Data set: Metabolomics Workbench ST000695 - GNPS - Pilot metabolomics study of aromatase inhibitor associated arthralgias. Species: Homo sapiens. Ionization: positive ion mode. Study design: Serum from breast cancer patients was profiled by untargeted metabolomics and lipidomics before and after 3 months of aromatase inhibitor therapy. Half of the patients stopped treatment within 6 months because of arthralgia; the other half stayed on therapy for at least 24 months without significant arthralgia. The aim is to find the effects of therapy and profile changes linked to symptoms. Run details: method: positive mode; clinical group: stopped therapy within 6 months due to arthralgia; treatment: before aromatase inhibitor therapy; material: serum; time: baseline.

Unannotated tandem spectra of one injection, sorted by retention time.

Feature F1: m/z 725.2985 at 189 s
Tall (>50%) | 195.037
Medium (15-50%) | 725.296
Short (<15%) | 116.969 134.979

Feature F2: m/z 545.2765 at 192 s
Tall (>50%) | 435.172 545.281
Medium (15-50%) | 229.003
Short (<15%) | 165.029 183.039 195.035 201.048 247.157 295.223 321.251 379.107 425.212 485.230 527.405

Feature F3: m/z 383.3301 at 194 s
Tall (>50%) | 323.227 383.331
Medium (15-50%) | 341.238
Short (<15%) | 359.246

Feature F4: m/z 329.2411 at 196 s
Tall (>50%) | 329.241
Short (<15%) | 59.061 85.106 311.197

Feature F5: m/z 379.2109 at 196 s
Tall (>50%) | 326.231 362.253
Medium (15-50%) | 149.025 233.193 308.227 338.189 379.213
Short (<15%) | 55.066 81.070 95.085 131.083 145.096 172.108 215.180 251.200 338.207 344.228 362.274

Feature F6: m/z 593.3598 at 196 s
Tall (>50%) | 593.353
Medium (15-50%) | 363.173 419.236 475.291
Short (<15%) | 175.152 195.030 195.040 251.048 279.221 279.240 280.244 307.100 307.114 475.316 533.222 537.281 540.431 540.455 558.455 558.475 576.327 576.471

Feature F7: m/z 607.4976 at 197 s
Tall (>50%) | 323.225 607.498
Medium (15-50%) | 341.236
Short (<15%) | 341.212 487.213 572.479

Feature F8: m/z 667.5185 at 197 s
Tall (>50%) | 667.517
Medium (15-50%) | 323.224 341.239 607.492
Short (<15%) | 309.209 327.223 359.257 383.242 383.266 625.505 625.530 650.287

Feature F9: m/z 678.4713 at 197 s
Tall (>50%) | 678.470
Medium (15-50%) | 184.074
Short (<15%) | 309.201 618.180

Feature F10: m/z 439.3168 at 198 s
Tall (>50%) | 439.318
Medium (15-50%) | 338.200
Short (<15%) | 356.214 379.233 422.281

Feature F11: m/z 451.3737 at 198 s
Tall (>50%) | 451.376
Medium (15-50%) | 416.360
Short (<15%) | 59.061 59.070 95.083 151.079 331.208 374.350 416.245 433.371 434.210 434.257 434.361

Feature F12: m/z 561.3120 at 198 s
Tall (>50%) | 217.017
Short (<15%) | 367.276 501.173 501.280 501.309 519.274
